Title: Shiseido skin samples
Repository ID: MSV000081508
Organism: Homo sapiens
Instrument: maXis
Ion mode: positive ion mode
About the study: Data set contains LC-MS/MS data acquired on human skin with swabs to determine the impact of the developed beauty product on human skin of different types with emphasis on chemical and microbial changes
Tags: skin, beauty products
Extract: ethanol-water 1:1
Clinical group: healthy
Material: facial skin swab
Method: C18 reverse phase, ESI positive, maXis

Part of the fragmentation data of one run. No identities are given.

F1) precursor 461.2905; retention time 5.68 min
+++, above 25% of base peak: [459.284; 461.292]
++, 5-25%: [103.080; 117.094; 131.106; 151.083; 159.064; 243.096; 273.166; 321.377; 361.106; 364.939; 446.854; 458.809]

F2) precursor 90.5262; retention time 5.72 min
+++, above 25% of base peak: [88.023]

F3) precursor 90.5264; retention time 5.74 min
+++, above 25% of base peak: [79.017; 88.024]
++, 5-25%: [79.114; 79.516]

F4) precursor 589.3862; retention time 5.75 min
+++, above 25% of base peak: [103.075; 117.091; 131.106; 133.091; 145.124; 147.098; 161.118; 177.113; 199.096; 249.173; 274.139; 561.836; 587.018; 589.386]

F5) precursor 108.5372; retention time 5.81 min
+++, above 25% of base peak: [87.004; 97.030]
++, 5-25%: [87.067; 87.107; 89.967; 95.029; 102.019]

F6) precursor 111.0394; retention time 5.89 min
+++, above 25% of base peak: [90.524; 97.028; 98.512; 99.530]
++, 5-25%: [88.021; 98.379; 100.060]
+, below 5%: [108.534]

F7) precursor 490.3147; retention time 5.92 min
+++, above 25% of base peak: [490.314]
++, 5-25%: [87.045; 103.079; 147.099; 149.076; 243.165; 261.151; 322.374; 337.268; 356.808; 417.247; 446.855; 487.306; 487.825]

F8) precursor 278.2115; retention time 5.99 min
+++, above 25% of base peak: [224.895; 248.941; 278.212]
++, 5-25%: [95.090; 205.022; 212.931; 230.928; 248.003; 250.936; 260.914; 266.951; 268.960]

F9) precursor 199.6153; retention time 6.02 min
+++, above 25% of base peak: [112.993; 121.104; 130.990; 141.128; 149.010; 154.079; 165.024; 169.018; 181.054; 182.992; 187.998; 191.916; 197.122]
++, 5-25%: [167.023]

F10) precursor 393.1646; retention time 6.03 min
+++, above 25% of base peak: [223.139; 243.167; 259.152; 261.167; 277.168; 297.236; 305.200; 331.212; 393.164]
++, 5-25%: [314.833; 335.190; 374.035; 376.014; 390.737]

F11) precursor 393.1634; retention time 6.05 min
+++, above 25% of base peak: [177.093; 241.152; 243.172; 261.171; 287.190; 325.214; 331.217; 332.214; 349.217; 349.252; 363.201; 368.182; 391.208; 393.158]

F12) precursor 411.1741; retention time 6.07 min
+++, above 25% of base peak: [331.215; 393.167; 411.172]
++, 5-25%: [223.141; 241.155; 243.165; 259.160; 261.174; 269.179; 305.195; 310.820; 313.210; 319.978; 349.230]

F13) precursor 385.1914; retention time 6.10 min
+++, above 25% of base peak: [283.161; 301.165; 323.219; 357.188; 385.190]
++, 5-25%: [179.033; 215.121; 246.866; 265.144; 274.939; 290.902; 337.379; 354.878; 369.251]

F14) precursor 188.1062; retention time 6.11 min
+++, above 25% of base peak: [95.085; 107.089; 118.999; 136.948; 139.965; 167.021; 167.964; 183.909]
++, 5-25%: [134.939; 170.965]

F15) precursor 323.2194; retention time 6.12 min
+++, above 25% of base peak: [323.220]
++, 5-25%: [97.125; 139.081; 179.114; 219.118; 266.932; 277.094; 280.192; 300.903; 301.917; 304.915; 305.253; 310.906; 321.204]

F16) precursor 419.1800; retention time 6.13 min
+++, above 25% of base peak: [341.266; 419.176]
++, 5-25%: [222.971; 258.995; 276.853; 277.006; 284.258; 342.268; 343.092; 365.152; 378.973; 383.155; 398.927; 401.163]

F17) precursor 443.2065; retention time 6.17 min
+++, above 25% of base peak: [419.178; 437.183; 443.205]
++, 5-25%: [142.938; 240.985; 361.256; 363.314; 365.149; 383.157; 384.155; 401.161; 438.184; 439.169; 441.171]

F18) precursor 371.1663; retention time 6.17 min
+++, above 25% of base peak: [283.263; 296.293; 345.208; 369.167; 371.162]
++, 5-25%: [172.940; 261.872; 297.295; 308.911; 310.279; 337.209; 368.889; 369.226; 369.383]

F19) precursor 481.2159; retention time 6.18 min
+++, above 25% of base peak: [481.214]
++, 5-25%: [243.164; 261.174; 401.257; 419.270]
+, below 5%: [225.153; 241.146; 244.169; 251.073; 287.194; 313.210; 331.216; 357.233; 375.241]

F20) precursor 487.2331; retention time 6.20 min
+++, above 25% of base peak: [487.230]
++, 5-25%: [485.217]
+, below 5%: [117.091; 144.076; 222.076; 301.917; 319.216; 393.207; 394.806; 407.276; 454.694; 457.004; 469.733; 485.347]

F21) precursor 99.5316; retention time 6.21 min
+++, above 25% of base peak: [79.020; 79.035; 88.024; 97.030]
++, 5-25%: [79.080]

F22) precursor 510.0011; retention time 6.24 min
+++, above 25% of base peak: [429.321; 507.498]
++, 5-25%: [95.010; 306.203; 306.876; 376.978; 424.453; 460.502; 498.501; 503.816; 507.545; 507.792; 508.001; 508.313]

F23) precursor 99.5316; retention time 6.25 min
+++, above 25% of base peak: [79.019; 88.024; 97.028]
++, 5-25%: [80.991; 89.023; 90.947]

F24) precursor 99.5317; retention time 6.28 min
+++, above 25% of base peak: [88.024; 97.029]
++, 5-25%: [78.909; 79.016; 84.095]

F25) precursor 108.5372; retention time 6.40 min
+++, above 25% of base peak: [88.023; 98.512; 99.531]
++, 5-25%: [90.612; 97.024; 98.034; 108.536]
+, below 5%: [90.523]

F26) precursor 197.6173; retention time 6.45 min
+++, above 25% of base peak: [93.067; 98.975; 112.118; 112.983; 121.100; 125.092; 131.010; 149.055; 152.947; 157.945; 167.023; 195.087]
++, 5-25%: [174.958; 195.060]

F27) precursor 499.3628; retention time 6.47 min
+++, above 25% of base peak: [499.360]
++, 5-25%: [497.340]
+, below 5%: [258.873; 262.248; 295.103; 308.906; 407.286; 424.432; 435.359; 453.955; 459.031; 474.512; 482.071; 497.260]

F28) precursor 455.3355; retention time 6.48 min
+++, above 25% of base peak: [455.333]
++, 5-25%: [265.164; 284.868; 309.276; 314.842; 350.350; 379.160; 414.183; 422.254; 433.192; 443.960; 451.197; 453.228; 453.728]

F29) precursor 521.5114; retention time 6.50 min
+++, above 25% of base peak: [480.480; 498.496; 507.496; 508.004]
++, 5-25%: [205.093; 241.217; 255.228; 267.233; 498.289; 502.015; 507.657; 507.918; 508.509; 519.482]

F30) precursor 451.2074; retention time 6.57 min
+++, above 25% of base peak: [433.191; 451.205]
++, 5-25%: [257.176; 277.002; 379.161; 380.160; 390.254; 397.173; 415.184; 434.194; 435.189]
+, below 5%: [258.995; 382.852; 406.261]

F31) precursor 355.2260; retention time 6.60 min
+++, above 25% of base peak: [355.221]
++, 5-25%: [99.062; 99.081; 171.039; 189.041; 207.051; 244.216; 264.891; 275.174; 303.110; 307.900; 321.122; 333.217; 334.203]

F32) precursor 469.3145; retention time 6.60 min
+++, above 25% of base peak: [177.114; 233.077; 277.085; 319.221; 329.888; 332.900; 363.167; 372.193; 390.268; 443.257; 451.205; 457.003; 466.392; 469.314]

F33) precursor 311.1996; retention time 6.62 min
+++, above 25% of base peak: [311.198]
++, 5-25%: [97.099; 139.050; 161.066; 181.158; 184.938; 205.087; 206.093; 232.058; 233.071; 237.214; 249.908; 289.187; 303.114]

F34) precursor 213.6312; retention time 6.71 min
+++, above 25% of base peak: [95.087; 121.101; 131.001; 149.012; 167.023; 169.153; 202.124]
++, 5-25%: [81.070; 151.069; 168.022; 184.112; 191.937; 196.184; 203.131]

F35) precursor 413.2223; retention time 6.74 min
+++, above 25% of base peak: [293.182; 311.190; 329.202; 413.219]
++, 5-25%: [167.031; 253.188; 317.220; 367.223; 367.337; 385.225; 392.851; 394.842; 395.172; 397.168]

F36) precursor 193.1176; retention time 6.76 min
+++, above 25% of base peak: [131.003; 167.021; 174.972; 176.980; 193.118]
++, 5-25%: [91.054; 98.975; 100.989; 127.113; 135.046; 135.126; 149.010; 150.063; 156.962]

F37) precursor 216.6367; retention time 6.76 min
+++, above 25% of base peak: [205.132]
++, 5-25%: [107.084; 109.103; 110.105; 121.101; 130.999; 137.011; 139.109; 174.064; 174.970; 176.967; 187.120; 190.039; 203.945]

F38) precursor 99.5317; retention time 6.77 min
+++, above 25% of base peak: [88.023; 91.028; 97.030]
++, 5-25%: [79.025]

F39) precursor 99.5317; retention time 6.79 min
+++, above 25% of base peak: [79.017; 88.023; 97.030]

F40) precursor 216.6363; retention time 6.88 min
+++, above 25% of base peak: [95.085; 99.078; 100.990; 131.004; 134.946; 149.011; 151.013; 167.019; 169.950; 197.120; 199.032; 215.017]
++, 5-25%: [185.036; 199.066]

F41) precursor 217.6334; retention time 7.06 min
+++, above 25% of base peak: [149.013; 197.112; 206.126; 215.158]
++, 5-25%: [100.988; 112.991; 167.014; 215.239]
+, below 5%: [181.065]

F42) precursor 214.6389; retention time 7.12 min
+++, above 25% of base peak: [131.001; 149.010; 167.021]
++, 5-25%: [95.084; 135.118; 137.131; 168.026; 182.097; 185.034; 185.117; 203.125; 203.249; 212.106]
+, below 5%: [168.885]

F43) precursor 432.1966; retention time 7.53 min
+++, above 25% of base peak: [302.060; 432.192]
++, 5-25%: [101.061; 149.020; 209.045; 267.079; 273.025; 274.058; 286.028; 301.042; 330.088; 345.169; 351.101; 370.877]

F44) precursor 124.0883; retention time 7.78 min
+++, above 25% of base peak: [124.086]
++, 5-25%: [123.041; 123.092; 124.117]

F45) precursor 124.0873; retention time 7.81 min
+++, above 25% of base peak: [124.088]
++, 5-25%: [108.043]

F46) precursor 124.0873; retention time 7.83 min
+++, above 25% of base peak: [124.087]
++, 5-25%: [123.091; 124.159]

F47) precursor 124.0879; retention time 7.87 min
+++, above 25% of base peak: [124.088]
++, 5-25%: [83.062]

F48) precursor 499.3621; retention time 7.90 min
+++, above 25% of base peak: [117.093; 218.935; 229.149; 242.108; 280.271; 361.198; 390.861; 413.252; 439.308; 453.786; 468.840; 470.829; 497.339]
++, 5-25%: [153.127]

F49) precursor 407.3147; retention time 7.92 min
+++, above 25% of base peak: [311.259; 407.317]
++, 5-25%: [191.026; 249.220; 260.900; 330.372; 349.257; 362.835; 384.239]
+, below 5%: [108.863; 166.903; 298.761]

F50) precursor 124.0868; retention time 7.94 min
+++, above 25% of base peak: [124.089]
++, 5-25%: [123.089; 124.036; 124.053]
+, below 5%: [123.969]

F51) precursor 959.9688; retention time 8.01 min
+++, above 25% of base peak: [321.111; 501.369; 563.455; 605.398; 619.721; 662.192; 756.878; 853.258; 890.632; 916.757; 922.603; 946.674; 957.193; 957.355]

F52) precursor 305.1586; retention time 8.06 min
+++, above 25% of base peak: [305.160]
++, 5-25%: [285.270; 303.145]
+, below 5%: [194.031; 212.776; 231.910; 235.893]

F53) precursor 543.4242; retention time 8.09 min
+++, above 25% of base peak: [543.422]
++, 5-25%: [540.443; 541.381]
+, below 5%: [117.961; 161.071; 189.161; 217.193; 232.221; 370.315; 498.487; 510.003; 541.420; 541.473; 541.865]

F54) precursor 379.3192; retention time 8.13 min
+++, above 25% of base peak: [379.319]
++, 5-25%: [184.069; 203.057; 377.294]

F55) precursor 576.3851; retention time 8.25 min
+++, above 25% of base peak: [576.385]
++, 5-25%: [117.098; 132.000; 135.113; 271.270; 329.309; 364.820; 469.333; 480.298; 507.370; 565.383; 573.382; 573.908; 574.431]

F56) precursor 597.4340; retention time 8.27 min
+++, above 25% of base peak: [597.434]
++, 5-25%: [89.062; 219.174; 227.085; 285.180; 287.149; 330.312; 341.320; 378.781; 530.688; 554.754]
+, below 5%: [294.273; 444.736; 594.503]

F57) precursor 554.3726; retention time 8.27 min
+++, above 25% of base peak: [554.369]
++, 5-25%: [133.085; 160.996; 228.914; 299.194; 299.904; 421.248; 448.344; 528.987; 536.770; 546.294; 551.278]
+, below 5%: [371.109; 479.256]

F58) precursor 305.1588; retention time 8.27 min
+++, above 25% of base peak: [305.157]
++, 5-25%: [184.872; 245.106; 252.029; 303.142]

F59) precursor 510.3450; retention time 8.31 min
+++, above 25% of base peak: [510.347]
++, 5-25%: [196.132; 223.905; 241.935; 262.866; 308.915; 318.951; 341.349; 369.272; 393.331; 469.326; 485.346; 506.487; 508.401]

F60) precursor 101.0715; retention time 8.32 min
+++, above 25% of base peak: [101.073]
++, 5-25%: [100.080]

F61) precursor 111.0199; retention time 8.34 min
+++, above 25% of base peak: [90.507; 108.517; 109.019]

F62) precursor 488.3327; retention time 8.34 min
+++, above 25% of base peak: [488.330]
++, 5-25%: [133.054; 340.151; 348.993; 400.834; 422.829; 426.831; 439.805; 444.774; 450.812; 486.104; 486.134]
+, below 5%: [311.286; 423.802]

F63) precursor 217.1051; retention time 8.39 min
+++, above 25% of base peak: [217.105]
++, 5-25%: [103.086; 158.064; 182.893; 210.928]

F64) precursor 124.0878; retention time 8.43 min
+++, above 25% of base peak: [124.087]
+, below 5%: [105.955]

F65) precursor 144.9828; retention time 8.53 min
+++, above 25% of base peak: [103.958; 121.965; 144.981]
++, 5-25%: [122.967]

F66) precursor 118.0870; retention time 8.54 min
+++, above 25% of base peak: [118.086]

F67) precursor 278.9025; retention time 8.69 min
+++, above 25% of base peak: [184.889; 219.060; 255.126; 261.916; 278.901]
++, 5-25%: [80.948; 221.135; 233.891; 262.895; 263.161; 277.150]

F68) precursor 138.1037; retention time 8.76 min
+++, above 25% of base peak: [80.948; 80.961; 102.971]

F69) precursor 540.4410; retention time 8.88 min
+++, above 25% of base peak: [196.131; 282.279; 283.284; 537.542; 538.537; 540.441]
++, 5-25%: [202.983; 224.161; 250.184; 281.289; 299.309; 300.314; 301.307; 520.742]

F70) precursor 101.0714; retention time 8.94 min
+++, above 25% of base peak: [101.071]
++, 5-25%: [100.080]
+, below 5%: [101.139]

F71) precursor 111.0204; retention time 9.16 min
+++, above 25% of base peak: [110.076; 111.065; 111.092]
++, 5-25%: [110.100]

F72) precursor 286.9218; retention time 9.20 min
+++, above 25% of base peak: [240.923]
++, 5-25%: [149.017; 151.049; 184.887; 218.943; 222.904; 229.178; 233.148; 236.891; 240.954; 241.912; 281.905; 285.289]

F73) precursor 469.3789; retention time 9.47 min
+++, above 25% of base peak: [87.082; 240.916; 287.173; 469.373]
++, 5-25%: [104.969; 218.857; 227.040; 234.025; 262.882; 265.144; 322.866; 378.815; 395.133; 452.457]

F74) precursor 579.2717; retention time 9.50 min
+++, above 25% of base peak: [164.920; 210.927]
++, 5-25%: [142.938; 166.912; 195.147; 256.893; 283.177; 284.888; 322.861; 348.903; 401.359; 409.290; 534.858; 542.469]

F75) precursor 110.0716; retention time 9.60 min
+++, above 25% of base peak: [110.073]
++, 5-25%: [110.257]

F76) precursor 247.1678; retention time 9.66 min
+++, above 25% of base peak: [80.949; 124.087; 164.090; 231.101; 233.109]
++, 5-25%: [181.813]

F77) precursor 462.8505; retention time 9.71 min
+++, above 25% of base peak: [98.918; 158.960; 226.950]
++, 5-25%: [240.914; 256.966; 282.315; 294.935; 416.824]
+, below 5%: [327.750]

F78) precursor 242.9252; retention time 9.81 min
+++, above 25% of base peak: [158.965; 201.113; 241.125]
++, 5-25%: [107.966; 210.819]

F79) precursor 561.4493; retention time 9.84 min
+++, above 25% of base peak: [233.172; 240.912; 241.177; 302.876; 304.862; 313.867; 388.820; 401.847; 409.274; 427.021; 496.817; 516.847; 516.904; 559.511]

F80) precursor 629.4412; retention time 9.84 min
+++, above 25% of base peak: [561.448; 562.455]
++, 5-25%: [262.903; 308.291; 321.331; 417.154; 418.854; 520.779; 563.454; 582.767; 587.360; 626.597; 626.989; 627.589]

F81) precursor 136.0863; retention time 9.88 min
+++, above 25% of base peak: [135.064; 136.048; 136.072; 136.094; 136.117]

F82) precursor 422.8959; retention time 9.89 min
+++, above 25% of base peak: [216.922; 240.915; 280.912; 308.905; 360.857; 376.894]
++, 5-25%: [200.958; 222.901; 222.916; 261.228; 286.983; 310.907; 342.835; 377.878]

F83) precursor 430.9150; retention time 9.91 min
+++, above 25% of base peak: [158.962; 226.951]
++, 5-25%: [90.977; 210.986; 220.929; 228.953; 294.934; 294.985; 300.885; 322.866; 339.850; 368.879; 385.872; 429.353]

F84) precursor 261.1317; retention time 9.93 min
+++, above 25% of base peak: [261.132]
++, 5-25%: [220.067]
+, below 5%: [126.103; 133.073; 151.008; 217.091]

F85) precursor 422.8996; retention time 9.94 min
+++, above 25% of base peak: [222.905; 240.916; 280.908; 308.910; 378.869]
++, 5-25%: [90.975; 218.934; 226.948; 227.140; 342.843; 342.877; 360.855; 361.855; 377.895]

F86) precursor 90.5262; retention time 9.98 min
+++, above 25% of base peak: [88.023]
++, 5-25%: [79.019; 79.043]

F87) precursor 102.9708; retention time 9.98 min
+++, above 25% of base peak: [84.960; 88.022; 102.971]
++, 5-25%: [79.020; 97.028]

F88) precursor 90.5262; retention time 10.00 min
+++, above 25% of base peak: [88.023]
++, 5-25%: [79.019; 89.022]
+, below 5%: [80.020]

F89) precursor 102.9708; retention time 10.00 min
+++, above 25% of base peak: [84.960; 88.023; 102.970]
++, 5-25%: [79.018; 82.022; 97.028]
+, below 5%: [89.019; 94.008; 99.022]

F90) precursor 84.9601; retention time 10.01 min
+++, above 25% of base peak: [84.960]
++, 5-25%: [85.040]
